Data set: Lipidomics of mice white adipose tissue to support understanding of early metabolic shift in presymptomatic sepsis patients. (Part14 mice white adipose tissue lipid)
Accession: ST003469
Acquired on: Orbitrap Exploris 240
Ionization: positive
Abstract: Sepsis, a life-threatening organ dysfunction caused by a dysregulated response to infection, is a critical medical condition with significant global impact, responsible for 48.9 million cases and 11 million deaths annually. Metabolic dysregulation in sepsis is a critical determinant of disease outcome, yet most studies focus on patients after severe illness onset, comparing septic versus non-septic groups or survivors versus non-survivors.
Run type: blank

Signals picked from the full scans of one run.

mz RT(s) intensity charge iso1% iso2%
1260.377 877 1.1e6 - - -
1248.339 877 3.7e5 1 78 -
1247.343 877 2.8e5 - - -
1234.327 878 2.3e5 1 104 -
1085.345 878 5.0e5 1 87 -
1084.344 878 4.0e5 - - -
245.100 878 1.4e5 - - -
1295.285 879 3.5e5 1 113 -
1381.419 879 2.3e5 1 122 -
1251.232 879 2.3e5 1 103 -
851.252 879 2.3e5 - - -
521.328 879 1.7e5 - - -
1056.277 880 1.5e6 1 100 100
288.922 880 7.6e5 - - -
1428.376 880 5.0e5 1 135 98
554.176 880 3.8e5 - - -
1427.375 880 3.4e5 - - -
681.484 880 3.0e5 - - -
540.447 880 2.6e5 - - -
1456.413 880 2.4e5 1 110 -
709.517 880 2.4e5 - - -
1190.271 880 2.4e5 1 69 98
1220.344 880 2.3e5 - - -
225.043 880 1.9e5 - - -
587.367 880 1.9e5 - - -
839.623 880 1.6e5 - - -
272.944 880 1.5e5 - - -
898.168 880 1.5e5 - - -
701.409 880 1.4e5 - - -
657.586 880 1.4e5 - - -
281.051 880 1.3e5 - - -
646.473 880 1.3e5 - - -
1443.165 880 1.7e6 1 109 81
1444.211 880 1.6e6 1 74 60
1443.640 880 1.3e6 1 126 -
1442.165 880 1.1e6 - - -
1463.326 880 9.3e5 1 143 -
1442.641 880 8.7e5 - - -
1483.426 880 8.2e5 - - -
1408.365 880 8.0e5 1 89 73
